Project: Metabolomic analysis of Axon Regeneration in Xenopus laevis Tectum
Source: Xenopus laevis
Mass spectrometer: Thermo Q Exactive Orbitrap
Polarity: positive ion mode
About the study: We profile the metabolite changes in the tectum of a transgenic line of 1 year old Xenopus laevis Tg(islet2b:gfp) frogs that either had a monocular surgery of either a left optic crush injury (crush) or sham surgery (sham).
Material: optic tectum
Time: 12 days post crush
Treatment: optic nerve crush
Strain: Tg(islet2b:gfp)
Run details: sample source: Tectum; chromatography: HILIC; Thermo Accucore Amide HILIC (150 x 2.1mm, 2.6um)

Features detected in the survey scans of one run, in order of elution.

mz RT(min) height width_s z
159.0274 2.84 1.1e6 3 -
388.2528 2.84 1.0e6 3 1
300.3252 2.84 1.0e6 3 1
175.0013 2.84 9.8e5 3 -
300.2008 2.84 9.7e5 3 1
432.2789 2.84 9.4e5 3 1
146.1172 2.84 9.4e5 3 -
337.2395 2.84 8.6e5 3 -
360.2885 2.84 8.6e5 3 1
316.2110 2.84 8.5e5 3 1
740.4613 2.84 8.1e5 7 1
125.1072 2.84 7.5e5 4 1
233.2006 2.84 7.4e5 3 1
318.2912 2.84 7.2e5 3 1
138.0488 2.84 7.1e5 3 -
167.1539 2.84 7.0e5 4 -
696.4352 2.84 6.7e5 7 1
272.2576 2.84 6.2e5 3 -
256.1747 2.84 5.7e5 4 1
564.3570 2.84 5.6e5 7 1
608.3830 2.84 5.5e5 7 1
652.4091 2.84 5.3e5 7 -
217.1041 2.84 5.2e5 3 -
228.2680 2.84 5.2e5 3 1
119.0854 2.84 4.9e5 3 -
318.2782 2.84 4.9e5 3 1
352.1813 2.84 4.8e5 3 -
305.1561 2.84 4.8e5 3 1
390.3354 2.84 4.8e5 3 1
445.2867 2.84 4.8e5 3 2
178.0718 2.84 4.7e5 6 -
81.0452 2.84 4.6e5 3 -
261.1301 2.84 4.5e5 3 -
286.3095 2.84 4.1e5 3 1
102.1279 2.84 4.1e5 14 -
123.0790 2.84 4.0e5 4 -
95.0607 2.84 4.0e5 4 -
324.1502 2.84 4.0e5 3 -
423.2737 2.84 3.8e5 3 2
263.0881 2.84 3.6e5 3 1
139.1226 2.84 3.6e5 4 -
376.3562 2.84 3.6e5 3 1
91.0544 2.84 3.6e5 3 1
353.1441 2.84 3.5e5 6 1
240.1798 2.84 3.3e5 3 -
196.2055 2.84 3.3e5 4 1
118.1226 2.84 3.3e5 4 -
205.0789 2.84 3.3e5 5 -
388.3197 2.84 3.2e5 3 1
242.2835 2.84 3.0e5 3 -
273.1664 2.84 3.0e5 3 -
258.2784 2.84 3.0e5 3 -
298.1851 2.84 2.9e5 3 -
282.3147 2.84 2.9e5 3 1
314.3043 2.84 2.9e5 3 1
409.1821 2.84 2.9e5 3 -
453.2081 2.84 2.9e5 3 -
273.0835 2.84 2.9e5 3 -
212.1487 2.84 2.8e5 4 -
365.1561 2.84 2.8e5 3 -
200.0537 2.84 2.8e5 3 -
118.0862 2.84 2.8e5 4 -
532.3825 2.84 2.7e5 4 -
368.4240 2.84 2.7e5 3 -
328.2319 2.84 2.7e5 3 -
326.3772 2.84 2.6e5 3 1
271.2736 2.84 2.6e5 3 1
203.1749 2.84 2.6e5 3 -
349.1821 2.84 2.6e5 3 1
111.0917 2.84 2.5e5 4 -
620.4346 2.84 2.5e5 14 -
299.3048 2.84 2.5e5 4 -
236.1499 2.84 2.5e5 3 -
195.1223 2.84 2.4e5 5 -
313.3203 2.84 2.4e5 3 1
285.2892 2.84 2.3e5 3 1
393.2081 2.84 2.2e5 3 -
497.2343 2.84 2.2e5 3 -
195.0984 2.84 2.2e5 3 -
308.2422 2.84 2.1e5 4 -
195.1487 2.84 2.1e5 4 -
69.0453 2.84 2.0e5 3 -
541.2604 2.84 2.0e5 3 -
477.3085 2.84 2.0e5 3 -
288.2888 2.84 2.0e5 3 -
330.3145 2.84 2.0e5 3 -
132.1017 2.84 1.9e5 3 -
272.0995 2.84 1.9e5 3 -
124.0868 2.84 1.9e5 4 -
849.4430 2.84 1.9e5 3 1
366.2910 2.84 1.9e5 3 -
272.2939 2.84 1.8e5 3 -
805.4169 2.84 1.8e5 3 1
116.1070 2.84 1.8e5 3 -
277.1132 2.84 1.8e5 3 -
251.1846 2.84 1.7e5 4 -
321.1300 2.84 1.7e5 3 -
270.3146 2.84 1.7e5 3 -
208.1174 2.84 1.7e5 4 -
138.0425 2.84 1.7e5 5 -
239.1482 2.84 1.7e5 4 -
222.1694 2.84 1.7e5 4 -
437.2343 2.84 1.6e5 3 -
585.2864 2.84 1.6e5 3 -
312.3615 2.84 1.6e5 3 -
566.3438 2.84 1.5e5 3 -
215.1249 2.84 1.5e5 3 -
220.2054 2.84 1.5e5 3 -
270.2784 2.84 1.5e5 3 -
388.3925 2.84 1.5e5 3 -
629.3125 2.84 1.5e5 3 -
97.0763 2.84 1.5e5 4 -
250.2006 2.84 1.4e5 3 -
717.3647 2.84 1.4e5 3 -
610.3697 2.84 1.4e5 7 -
312.2886 2.84 1.4e5 3 -
481.2603 2.84 1.4e5 3 -
193.1331 2.84 1.3e5 3 -
296.2423 2.84 1.3e5 3 -
300.2888 2.84 1.3e5 3 -
91.0536 2.84 1.3e5 4 -
119.1179 2.84 1.3e5 4 -
268.2109 2.84 1.3e5 3 -
127.1228 2.84 1.3e5 4 -
277.1041 2.84 1.3e5 3 -
155.1175 2.84 1.2e5 4 -
338.2597 2.84 1.2e5 3 -
114.1277 2.84 1.2e5 4 -
326.2163 2.84 1.2e5 3 -
761.3908 2.84 1.2e5 3 -
282.1902 2.84 1.2e5 3 -
144.9818 2.84 1.2e5 4 -
285.3271 2.84 1.1e5 5 -
789.4423 2.84 1.1e5 8 -
673.3388 2.84 1.1e5 3 -
200.2368 2.84 1.1e5 5 -
133.0758 2.84 1.1e5 3 -
82.0530 2.84 1.1e5 6 -
153.1383 2.84 1.0e5 4 -
444.3306 2.84 1.0e5 4 -
333.3288 2.84 1.0e5 5 -
577.4124 2.84 1.0e5 3 -
340.3927 2.84 9.9e4 3 -
334.2728 2.84 9.9e4 3 -
106.0864 2.84 9.7e4 9 -
569.3125 2.84 9.6e4 3 -
404.3146 2.84 9.4e4 3 -
654.3956 2.84 9.4e4 14 -
340.3202 2.84 9.3e4 5 -
313.1976 2.84 9.3e4 3 -
84.0641 2.84 9.1e4 4 -
698.4220 2.84 9.1e4 7 -
102.0552 2.84 9.1e4 3 -
155.1441 2.84 9.1e4 4 -
342.3357 2.84 8.9e4 3 -
836.5194 2.84 8.6e4 4 -
97.0399 2.84 8.6e4 4 -
102.0915 3.00 1.2e6 4 1
105.0424 3.00 1.1e6 4 1
79.9901 3.00 4.3e5 4 -
87.0920 3.00 2.7e5 4 -
88.1124 3.00 2.6e5 5 -
409.1819 3.00 2.1e5 4 1
497.2341 3.00 1.5e5 5 -
849.4424 3.00 1.5e5 4 1
877.4946 3.00 1.2e5 5 1
893.4686 3.00 1.1e5 5 1
805.4167 3.00 1.1e5 4 -
332.3256 3.00 1.1e5 12 -
921.5205 3.00 8.8e4 5 1
312.2884 3.00 8.3e4 5 -
916.5652 3.01 8.5e5 5 1
476.3048 3.01 6.1e5 5 -
520.3309 3.01 4.9e5 5 1
136.0614 3.01 4.5e5 4 -
146.1171 3.01 4.2e5 5 -
467.2996 3.01 4.0e5 17 2
305.1559 3.01 3.2e5 5 -
182.1898 3.01 2.8e5 5 -
167.1538 3.01 2.5e5 5 -
228.2314 3.01 2.4e5 5 1
261.1299 3.01 2.2e5 5 -
453.2080 3.01 2.2e5 5 -
576.4085 3.01 2.2e5 5 -
365.1559 3.01 1.9e5 5 1
349.1819 3.01 1.9e5 5 -
230.2470 3.01 1.9e5 5 -
664.4605 3.01 1.8e5 14 1
282.3145 3.01 1.7e5 5 -
541.2601 3.01 1.6e5 5 1
217.1039 3.01 1.5e5 5 -
937.4945 3.01 1.5e5 5 1
159.0272 3.01 1.5e5 5 -
118.0861 3.01 1.5e5 4 -
393.2079 3.01 1.5e5 5 -
585.2863 3.01 1.4e5 5 -
481.2602 3.01 1.3e5 5 1
437.2341 3.01 1.3e5 5 1
653.4125 3.01 1.2e5 6 1
203.1748 3.01 1.2e5 5 -
256.2625 3.01 1.2e5 5 -
488.3563 3.01 1.2e5 5 -
321.1298 3.01 1.2e5 5 -
708.4866 3.01 1.2e5 6 1
362.3676 3.01 1.1e5 4 -
761.3906 3.01 1.1e5 4 1
525.2863 3.01 1.1e5 5 1
69.0452 3.01 1.1e5 5 -
629.3124 3.01 1.0e5 5 1
200.0536 3.01 9.3e4 5 -
376.2832 3.01 8.6e4 5 -
752.5131 3.01 8.4e4 5 -
86.0968 3.14 9.1e5 4 -
300.3251 3.17 9.2e5 6 -
114.0662 3.17 7.6e5 5 1
272.1847 3.17 5.9e5 10 1
136.0615 3.17 5.6e5 5 -
318.2912 3.17 5.5e5 6 -
95.0607 3.17 4.9e5 5 -
105.1105 3.17 4.9e5 4 -
348.2092 3.17 4.8e5 10 1
146.1172 3.17 4.5e5 4 1
88.1125 3.17 4.4e5 4 -
286.3368 3.17 4.3e5 10 -
81.0452 3.17 4.3e5 6 -
125.1072 3.17 4.2e5 10 -
79.9902 3.17 3.4e5 5 -
352.1812 3.17 2.5e5 10 1
258.2784 3.17 2.4e5 5 1
167.1539 3.17 2.4e5 4 -
69.0453 3.17 2.4e5 4 -
236.1499 3.17 2.0e5 6 1
138.0488 3.17 1.8e5 5 -
261.1301 3.17 1.8e5 4 -
205.0789 3.17 1.7e5 7 -
282.3148 3.17 1.7e5 5 1
97.0763 3.17 1.7e5 6 -
118.1226 3.17 1.7e5 9 -
409.1822 3.17 1.6e5 4 -
212.1486 3.17 1.5e5 8 -
118.0863 3.17 1.5e5 4 -
203.1750 3.17 1.4e5 4 -
365.1561 3.17 1.4e5 5 -
918.5715 3.17 1.4e5 10 1
981.5210 3.17 1.3e5 6 1
217.1041 3.17 1.3e5 6 -
87.1002 3.17 1.3e5 7 -
159.0274 3.17 1.3e5 4 -
453.2082 3.17 1.3e5 6 -
497.2345 3.17 1.2e5 4 -
320.2939 3.17 1.2e5 5 -
312.2886 3.17 1.1e5 6 -
346.2213 3.17 1.1e5 6 -
273.1664 3.17 1.1e5 5 -
116.1070 3.17 1.0e5 5 -
321.1301 3.17 1.0e5 4 -
364.3197 3.17 9.9e4 6 -
208.1174 3.17 9.7e4 6 -
270.2783 3.17 9.3e4 6 -
360.2367 3.17 9.0e4 9 -
330.3145 3.17 8.9e4 5 -
209.1643 3.17 8.8e4 5 -
132.1017 3.17 8.7e4 4 -
101.1076 3.17 8.6e4 5 -
378.1968 3.17 8.4e4 6 -
338.2597 3.17 8.3e4 6 -
285.3271 3.17 8.2e4 10 -
960.5914 3.20 9.2e5 9 1
489.8143 3.20 2.6e5 10 2
808.5804 3.20 1.5e5 3 -
284.3238 3.20 1.3e5 6 -
878.5664 3.20 1.0e5 6 -
834.5991 3.20 9.5e4 10 1
760.5827 3.27 1.1e6 16 1
533.3387 3.27 1.1e6 6 2
182.1031 3.27 1.1e6 4 1
279.0924 3.27 9.4e5 5 1
511.3258 3.27 9.4e5 5 2
489.3126 3.27 6.8e5 4 -
780.5512 3.27 5.7e5 9 1
782.5676 3.27 4.6e5 6 1
758.5669 3.27 4.5e5 15 1
285.2890 3.27 3.7e5 5 1
136.0614 3.27 3.7e5 5 -
81.0451 3.27 3.5e5 4 -
271.2734 3.27 3.5e5 5 1
195.1486 3.27 3.5e5 5 1
730.5356 3.27 3.3e5 6 1
314.3041 3.27 3.2e5 5 1
178.0718 3.27 3.2e5 5 -
146.1171 3.27 3.1e5 5 -
299.3047 3.27 3.0e5 5 1
804.5510 3.27 3.0e5 9 1
324.1500 3.27 2.8e5 5 -
313.3201 3.27 2.8e5 5 -
200.1654 3.27 2.6e5 5 -
832.5822 3.27 2.2e5 12 1
229.1328 3.27 2.1e5 5 -
301.3283 3.27 2.0e5 5 -
138.0488 3.27 2.0e5 5 -
222.1692 3.27 1.5e5 4 -
786.5982 3.27 1.5e5 5 1
282.3146 3.27 1.4e5 6 -
778.5353 3.27 1.4e5 9 1
353.1440 3.27 1.4e5 5 -
195.1222 3.27 1.2e5 4 -
243.1484 3.27 1.2e5 4 -
261.1300 3.27 1.2e5 5 -
155.1174 3.27 1.2e5 5 -
250.2005 3.27 1.1e5 5 -
251.1844 3.27 1.1e5 5 -
273.1662 3.27 1.1e5 5 -
186.1482 3.27 1.0e5 5 -
316.3199 3.27 1.0e5 5 1
159.0273 3.27 1.0e5 5 -
127.1228 3.27 1.0e5 5 -
409.1820 3.27 9.9e4 6 -
166.0719 3.27 9.3e4 4 -
268.2109 3.27 9.0e4 4 -
209.1642 3.27 8.8e4 5 -
119.0853 3.27 8.8e4 3 -
203.1748 3.27 8.7e4 5 -
744.5874 3.27 8.6e4 6 1
854.5666 3.27 8.3e4 9 -
937.4948 3.27 8.2e4 4 -
217.1040 3.31 1.4e5 6 -
555.3518 3.41 8.8e5 10 2
182.1031 3.41 4.5e5 7 -
81.0451 3.41 2.8e5 9 -
344.2267 3.41 2.1e5 7 -
334.3365 3.41 9.6e4 5 -
352.1812 3.41 9.1e4 5 -
316.2107 3.41 8.9e4 6 -
337.2393 3.41 8.9e4 5 -
577.8665 3.43 7.9e5 19 2
248.2212 3.43 6.2e5 7 1
136.0614 3.43 3.0e5 5 -
146.1171 3.43 2.5e5 4 -
305.3021 3.43 2.3e5 5 -
746.6034 3.43 1.6e5 17 1
167.1538 3.43 1.4e5 5 -
118.0862 3.43 1.2e5 3 -
734.5670 3.43 1.2e5 16 1
217.1040 3.43 1.1e5 3 -
261.1300 3.43 1.1e5 4 -
202.1795 3.43 1.0e5 8 -
305.1560 3.43 1.0e5 3 -
282.3146 3.43 9.8e4 4 -
280.0957 3.43 9.6e4 6 -
263.0880 3.43 8.3e4 5 -
102.0915 3.47 5.2e5 4 -
81.0451 3.47 4.2e5 4 -
79.9901 3.47 1.4e5 4 -
578.8691 3.48 9.4e4 16 -
81.0451 3.55 5.2e5 4 -
219.1485 3.55 2.8e5 10 1
210.1482 3.55 1.5e5 9 -
82.0529 3.55 1.3e5 6 -
155.1174 3.55 1.1e5 10 -
716.4326 3.55 8.8e4 9 -
182.1031 3.59 4.8e5 6 -
69.0427 3.59 1.2e5 15 -
613.3933 3.59 9.0e4 5 2
105.0424 3.61 1.0e6 4 1
304.2988 3.61 8.0e5 6 1
360.3611 3.61 6.9e5 6 1
102.0915 3.61 6.6e5 4 -
79.9901 3.61 3.7e5 4 -
146.1171 3.61 2.3e5 7 -
476.3049 3.61 2.1e5 6 1
657.4196 3.61 1.7e5 8 1
126.1275 3.61 1.7e5 9 -
71.4886 3.61 1.6e5 10 -
167.1538 3.61 1.6e5 4 -
88.1124 3.61 1.5e5 6 -
520.3308 3.61 1.4e5 6 1
564.3572 3.61 1.3e5 8 -
623.8687 3.61 1.3e5 4 -
305.1560 3.61 1.3e5 4 -
667.8946 3.61 1.3e5 7 -
679.4326 3.61 1.3e5 8 2
635.4066 3.61 1.2e5 8 2
349.1821 3.61 1.2e5 7 -
828.5133 3.61 1.2e5 5 -
282.3146 3.61 1.2e5 5 -
374.3404 3.61 1.2e5 6 1
217.1040 3.61 1.1e5 3 -
645.8816 3.61 1.0e5 5 2
652.4091 3.61 1.0e5 6 -
263.0880 3.61 1.0e5 4 -
653.8686 3.61 9.9e4 3 2
233.2005 3.61 9.6e4 4 -
261.1300 3.61 9.5e4 6 -
453.2083 3.61 9.5e4 6 -
696.4353 3.61 9.5e4 7 1
71.5443 3.61 9.4e4 10 -
740.4613 3.61 9.2e4 6 1
620.4347 3.61 9.1e4 9 1
353.1440 3.61 8.9e4 4 -
118.0862 3.61 8.9e4 4 -
